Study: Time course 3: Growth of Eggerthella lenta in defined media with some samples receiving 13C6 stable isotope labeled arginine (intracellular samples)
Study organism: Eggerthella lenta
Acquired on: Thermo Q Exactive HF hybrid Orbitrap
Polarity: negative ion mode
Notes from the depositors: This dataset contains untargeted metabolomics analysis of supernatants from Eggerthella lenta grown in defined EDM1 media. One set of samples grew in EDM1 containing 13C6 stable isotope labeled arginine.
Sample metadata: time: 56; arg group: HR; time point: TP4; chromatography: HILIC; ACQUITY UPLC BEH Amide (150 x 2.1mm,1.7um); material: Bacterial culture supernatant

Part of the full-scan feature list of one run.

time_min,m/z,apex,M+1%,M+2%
9.44,397.061,2.6e4,-,-
9.44,690.993,2.5e4,-,-
9.44,766.987,2.1e4,-,-
9.44,180.122,1.8e4,-,-
9.44,193.908,1.4e4,-,-
9.45,375.079,8.4e4,-,-
9.48,159.965,2.1e5,-,-
9.48,130.051,1.7e5,-,-
9.48,237.898,1.2e5,-,-
9.48,210.963,6.5e4,-,-
9.48,134.895,3.7e4,-,-
9.48,161.914,3.3e4,-,-
9.48,132.868,3.1e4,-,-
9.48,188.942,3.0e4,-,-
9.48,348.843,1.7e4,-,-
9.48,231.998,1.7e4,-,-
9.48,296.871,1.6e4,-,-
9.48,118.030,1.4e4,-,-
9.49,296.820,5.7e4,-,-
9.49,233.930,4.9e4,-,-
9.49,216.854,4.4e4,-,-
9.49,446.821,3.3e4,-,-
9.49,134.865,1.8e4,-,-
9.49,179.892,1.8e4,-,-
9.49,78.946,1.6e4,-,-
9.50,309.152,4.1e4,-,-
9.50,194.895,4.0e4,-,-
9.50,564.779,2.9e4,-,-
9.50,231.865,1.6e4,-,-
9.50,414.831,1.5e4,-,-
9.54,229.937,8.0e4,-,-
9.54,233.936,3.3e4,-,-
9.54,191.020,1.4e4,-,-
9.55,91.006,5.2e4,-,-
9.55,327.033,2.8e4,-,-
9.55,466.802,2.3e4,-,-
9.55,212.133,1.5e4,-,-
9.56,132.030,1.0e5,-,-
9.56,133.034,1.0e5,-,-
9.56,68.996,6.9e4,-,-
9.56,91.020,5.5e4,-,-
9.56,90.987,5.0e4,-,-
9.56,324.033,4.8e4,-,-
9.56,118.927,3.5e4,-,-
9.56,318.016,2.7e4,-,-
9.56,160.082,2.3e4,-,-
9.56,91.000,2.1e4,-,-
9.56,61.979,2.0e4,-,-
9.56,293.176,1.9e4,-,-
9.56,232.903,1.7e4,-,-
9.57,145.098,2.1e5,8,-
9.57,234.076,1.8e5,-,-
9.57,130.051,1.7e5,-,-
9.57,180.109,1.4e5,-,-
9.57,137.096,8.5e4,-,-
9.57,146.046,7.5e4,-,-
9.57,282.030,7.4e4,-,-
9.57,334.001,6.0e4,-,-
9.57,232.087,4.3e4,-,-
9.57,385.973,4.0e4,-,-
9.57,427.103,3.3e4,-,-
9.57,414.135,2.8e4,-,-
9.57,191.032,2.7e4,-,-
9.57,174.947,2.4e4,-,-
9.57,155.059,2.0e4,-,-
9.57,221.077,1.5e4,-,-
9.58,118.051,2.1e5,-,-
9.58,236.025,7.9e4,-,-
9.58,179.105,7.6e4,-,-
9.58,198.918,5.7e4,-,-
9.58,134.037,5.0e4,-,-
9.58,138.104,4.7e4,-,-
9.58,132.067,4.3e4,-,-
9.58,232.945,3.7e4,-,-
9.58,147.049,3.1e4,-,-
9.58,219.022,3.0e4,-,-
9.58,254.913,2.9e4,-,-
9.58,105.019,2.5e4,-,-
9.58,277.027,2.4e4,-,-
9.58,377.127,2.4e4,-,-
9.58,140.986,2.1e4,-,-
9.58,373.131,1.9e4,-,-
9.58,137.036,1.8e4,-,-
9.58,85.004,1.8e4,-,-
9.58,132.923,1.5e4,-,-
9.58,258.122,1.4e4,-,-
9.60,375.132,3.9e4,-,-
9.60,132.946,3.4e4,-,-
9.60,182.105,1.6e4,-,-
9.61,336.888,6.5e4,-,-
9.61,284.916,4.5e4,-,-
9.61,61.997,3.3e4,-,-
9.61,179.056,2.1e4,-,-
9.61,78.972,1.4e4,-,-
9.62,135.030,1.5e5,-,-
9.62,165.041,7.3e4,-,-
9.62,434.865,6.3e4,-,-
9.62,532.842,4.6e4,-,-
9.62,278.086,2.1e4,-,-
9.62,429.098,1.4e4,-,-
9.63,134.018,5.9e4,-,-
9.63,133.014,4.9e4,-,-
9.63,346.843,4.6e4,-,-
9.63,316.091,1.4e4,-,-
9.65,117.929,1.5e5,-,-
9.65,96.988,8.2e4,-,-
9.65,114.934,6.7e4,-,-
9.65,280.043,3.6e4,-,-
9.65,389.969,3.4e4,-,-
9.65,135.021,3.3e4,-,-
9.65,61.979,2.5e4,-,-
9.65,507.932,2.4e4,-,-
9.65,549.081,2.4e4,-,-
9.65,548.078,1.9e4,-,-
9.65,147.030,1.9e4,-,-
9.65,289.033,1.8e4,-,-
9.65,550.084,1.7e4,-,-
9.66,387.973,7.7e4,-,-
9.66,118.927,3.8e4,-,-
9.66,583.928,2.4e4,-,-
9.66,290.037,2.2e4,-,-
9.67,485.951,5.5e4,-,-
9.67,91.006,4.1e4,-,-
9.67,284.030,3.6e4,-,-
9.67,336.002,3.0e4,-,-
9.67,92.929,2.5e4,-,-
9.67,605.910,2.5e4,-,-
9.67,148.939,2.3e4,-,-
9.67,286.026,1.7e4,-,-
9.67,289.996,1.6e4,-,-
9.69,159.965,2.0e5,-,-
9.69,130.051,1.6e5,-,-
9.69,192.929,1.4e5,6,39
9.69,146.924,1.1e5,-,-
9.69,90.934,6.6e4,-,-
9.69,91.020,5.6e4,-,-
9.69,487.946,2.4e4,-,-
9.69,208.121,2.2e4,-,-
9.69,368.825,1.6e4,-,-
9.69,703.887,1.4e4,-,-
9.70,118.051,2.1e5,-,-
9.70,116.072,1.3e5,-,-
9.70,148.919,4.8e4,-,-
9.70,117.043,1.9e4,-,-
9.71,446.821,3.3e4,-,-
9.71,200.890,1.7e4,-,-
9.72,357.044,5.8e4,-,-
9.72,90.988,5.6e4,-,-
9.72,296.872,2.3e4,-,-
9.72,154.905,2.1e4,-,-
9.72,116.996,1.7e4,-,-
9.73,89.025,2.2e5,-,-
9.73,96.961,1.2e5,-,-
9.73,298.867,1.4e4,-,-
9.76,681.107,2.1e4,-,-
9.76,679.100,1.5e4,-,-
9.77,355.023,3.1e4,-,-
9.77,260.026,2.3e4,-,-
9.77,680.104,1.9e4,-,-
9.79,178.884,7.9e4,-,-
9.79,257.046,5.6e4,-,-
9.79,91.000,1.8e4,-,-
9.79,259.023,1.6e4,-,-
9.79,253.033,1.6e4,-,-
9.79,456.847,1.4e4,-,-
9.80,197.895,9.7e4,12,7
9.80,198.894,4.2e4,-,-
9.80,193.927,1.7e4,-,-
9.80,149.937,1.6e4,-,-
9.80,266.883,1.4e4,-,-
9.81,112.937,1.4e5,-,-
9.81,117.929,1.1e5,-,-
9.81,248.922,7.2e4,-,-
9.81,194.901,5.2e4,-,-
9.81,181.947,4.0e4,-,-
9.81,210.963,3.7e4,-,-
9.81,348.844,2.2e4,-,-
9.81,259.859,2.2e4,-,-
9.81,116.931,1.5e4,-,-
9.81,554.824,1.5e4,-,-
9.81,468.803,1.4e4,-,-
9.82,96.953,5.3e4,-,-
9.82,318.854,1.4e4,-,-
9.84,155.866,1.7e4,-,-
9.84,264.882,1.6e4,-,-
9.85,146.966,5.5e4,-,-
9.85,316.854,4.2e4,-,-
9.85,179.892,3.3e4,-,-
9.85,132.868,2.7e4,-,-
9.86,237.898,5.3e4,-,-
9.86,296.820,4.5e4,24,-
9.86,414.831,2.5e4,-,-
9.86,299.205,1.4e4,-,-
9.87,115.898,1.9e4,-,-
9.87,212.020,1.6e4,-,-
9.87,231.945,1.4e4,-,-
9.89,130.051,1.6e5,-,-
9.89,608.082,9.5e4,60,27
9.89,607.079,9.3e4,-,-
9.89,606.075,4.6e4,-,-
9.89,98.939,3.2e4,-,-
9.90,116.072,1.4e5,-,-
9.90,120.012,1.4e5,-,-
9.90,358.976,1.1e5,-,-
9.90,260.999,1.0e5,-,-
9.90,338.942,9.5e4,-,-
9.90,242.027,6.7e4,-,-
9.90,434.971,6.5e4,-,-
9.90,456.954,5.9e4,-,-
9.90,203.943,3.6e4,-,-
9.90,151.985,3.5e4,-,-
9.90,554.930,3.1e4,-,-
9.90,390.913,2.1e4,-,-
9.90,251.910,2.0e4,-,-
9.90,589.096,1.8e4,-,-
9.90,191.020,1.8e4,-,-
9.91,591.103,4.3e4,-,-
9.92,336.984,1.8e5,-,-
9.92,117.919,3.8e4,-,-
9.92,595.036,2.9e4,-,-
9.92,358.965,2.6e4,-,-
9.92,338.980,2.5e4,-,-
9.92,115.943,1.8e4,-,-
9.94,142.929,3.7e4,-,-
9.94,145.942,1.4e4,-,-
9.95,260.840,1.6e5,8,-
9.95,237.888,1.4e5,-,-
9.95,179.883,1.4e5,-,-
9.95,261.836,1.0e5,-,-
9.95,195.927,9.7e4,-,-
9.95,101.934,9.3e4,-,-
9.95,97.960,9.3e4,-,-
9.95,276.842,7.5e4,-,-
9.95,314.877,6.9e4,-,-
9.95,176.917,6.6e4,-,-
9.95,197.886,5.8e4,-,-
9.95,257.845,5.5e4,-,-
9.95,336.859,4.7e4,-,-
9.95,188.942,4.4e4,21,-
9.95,218.905,3.7e4,-,-
9.95,155.866,3.4e4,-,-
9.95,79.957,3.4e4,-,-
9.95,251.904,3.3e4,-,-
9.95,160.936,2.9e4,-,-
9.95,251.868,2.7e4,-,-
9.95,346.814,2.6e4,-,-
9.95,171.911,2.0e4,-,-
9.95,348.815,1.9e4,-,-
9.95,114.020,1.5e4,-,-
9.95,174.937,1.5e4,-,-
9.96,229.937,1.3e5,7,-
9.96,294.862,7.4e4,9,-
9.96,136.892,4.6e4,-,-
9.96,98.939,4.4e4,-,-
9.96,314.886,3.4e4,-,-
9.96,186.934,3.0e4,-,-
9.96,164.948,2.5e4,-,-
9.96,346.824,2.0e4,-,-
9.96,198.881,1.6e4,-,-
9.96,157.931,1.5e4,-,-
9.96,180.883,1.4e4,-,-
9.96,142.944,1.4e4,-,-
9.97,216.919,1.2e5,-,-
9.97,134.895,1.2e5,-,-
9.97,233.930,7.4e4,-,-
9.97,153.869,5.4e4,-,-
9.97,362.876,3.4e4,-,-
9.97,215.869,2.6e4,-,-
9.97,217.854,2.5e4,-,-
9.97,102.932,2.4e4,-,-
9.97,276.852,1.8e4,-,-
9.98,161.914,1.2e5,-,-
9.98,216.854,1.0e5,-,-
9.98,117.929,9.5e4,-,-
9.98,314.896,8.4e4,-,-
9.98,185.947,2.5e4,-,-
9.98,61.980,2.5e4,-,-
9.98,336.869,2.2e4,-,-
9.98,189.932,2.2e4,-,-
9.98,292.914,2.2e4,-,-
9.98,203.937,1.6e4,-,-
10.00,89.025,2.2e5,-,-
10.00,116.921,1.4e5,8,-
10.00,145.924,8.3e4,10,-
10.00,296.820,5.8e4,22,-
10.00,259.849,3.7e4,-,-
10.00,231.870,2.4e4,-,-
10.00,316.844,2.3e4,-,-
10.00,135.895,1.8e4,-,-
10.00,231.918,1.7e4,-,-
10.00,231.921,1.6e4,-,-
10.01,130.051,1.6e5,-,-
10.01,98.956,1.4e5,-,-
10.01,113.926,6.4e4,-,-
10.01,96.964,1.8e4,-,-
10.02,111.020,1.5e5,-,-
10.02,181.938,4.1e4,-,-
10.02,294.872,3.5e4,-,-
10.02,336.878,2.2e4,-,-
10.04,292.924,9.0e4,-,-
10.06,176.936,1.1e5,-,-
10.06,248.922,7.8e4,17,-
10.07,117.929,1.1e5,-,-
10.07,179.892,3.1e4,-,-
10.09,311.002,1.7e5,10,9
10.10,118.051,2.1e5,-,-
10.10,130.051,1.8e5,-,-
10.10,216.929,1.4e5,-,-
10.10,129.056,1.1e5,-,-
10.10,99.926,7.9e4,-,-
10.10,336.888,3.7e4,-,-
10.10,425.081,1.5e4,-,-
10.10,231.995,1.4e4,-,-
10.11,314.906,9.8e4,-,-
10.11,96.972,4.2e4,-,-
10.11,96.951,3.5e4,-,-
10.12,412.884,4.5e4,-,-
10.12,284.916,3.4e4,-,-
10.12,368.060,2.8e4,-,-
10.12,61.997,2.1e4,-,-
10.12,159.979,2.0e4,-,-
10.12,369.063,1.6e4,-,-
10.14,346.843,2.1e4,-,-
10.16,434.866,2.3e4,-,-
10.19,598.173,6.6e4,78,-
10.19,597.671,5.5e4,-,-
10.19,597.170,3.0e4,-,-
10.19,444.820,1.8e4,-,-
10.20,195.906,1.4e4,-,-
10.21,111.020,1.8e5,-,-
10.21,213.880,3.9e4,-,-
10.23,158.979,1.6e5,-,-
10.23,130.051,1.5e5,-,-
10.23,194.906,8.3e4,-,-
10.23,316.854,3.9e4,12,-
10.23,160.976,2.7e4,-,-
10.23,91.000,1.6e4,-,-
10.23,414.831,1.6e4,-,-
10.23,266.882,1.4e4,-,-
10.24,96.952,3.2e4,-,-
10.24,61.980,2.2e4,-,-
10.24,115.898,1.9e4,-,-
10.24,210.950,1.8e4,-,-
10.24,262.922,1.7e4,-,-
10.24,116.996,1.5e4,-,-
10.24,96.966,1.4e4,-,-
10.28,154.928,1.4e4,-,-
10.29,118.051,1.7e5,-,-
10.29,111.020,1.4e5,-,-
10.29,98.025,9.0e4,-,-
10.29,215.877,1.5e4,-,-
10.30,181.947,5.2e4,-,-
10.30,124.984,1.4e4,-,-
10.32,90.988,4.4e4,-,-
10.33,89.025,1.9e5,-,-
10.33,117.929,1.0e5,-,-
10.34,201.906,1.8e4,-,-
10.40,96.952,2.1e4,-,-
10.45,146.939,1.9e5,-,-
10.45,111.020,1.3e5,-,-
10.45,316.897,1.8e4,-,-
10.45,175.000,1.4e4,-,-
10.45,310.931,1.4e4,-,-
10.46,278.899,3.5e4,-,-
10.47,87.009,3.8e4,-,-
10.47,294.915,2.0e4,-,-
10.47,346.887,1.7e4,-,-
10.49,118.051,1.6e5,-,-
10.51,243.918,1.4e4,-,-
10.53,174.913,2.0e4,-,-
10.54,248.910,3.8e4,-,-
10.55,96.951,1.8e4,-,-
10.57,129.056,9.4e4,-,-
10.57,132.868,6.3e4,-,-
10.57,146.961,3.9e4,-,-
10.57,320.887,3.9e4,-,-
10.57,372.902,2.1e4,-,-
10.57,91.000,1.9e4,-,-
10.57,330.871,1.5e4,-,-
10.57,378.868,1.5e4,-,-
10.57,212.131,1.4e4,-,-
10.58,173.926,1.7e5,-,-
10.58,130.051,1.5e5,-,-
10.58,226.928,9.6e4,-,-
10.58,242.944,5.1e4,-,-
10.58,304.914,4.2e4,-,-
10.58,208.917,2.8e4,-,-
10.58,163.897,1.9e4,-,-
10.62,164.927,1.6e4,-,-
10.63,90.988,4.4e4,-,-
10.63,178.949,3.3e4,-,-
10.63,310.880,2.5e4,-,-
10.63,175.000,1.7e4,-,-
10.63,61.980,1.5e4,-,-
10.63,388.875,1.5e4,-,-
10.65,100.934,1.6e5,-,-
10.66,102.020,1.0e5,-,-
10.66,174.926,2.1e4,-,-
10.67,326.853,2.2e4,-,-
10.69,118.051,1.5e5,-,-
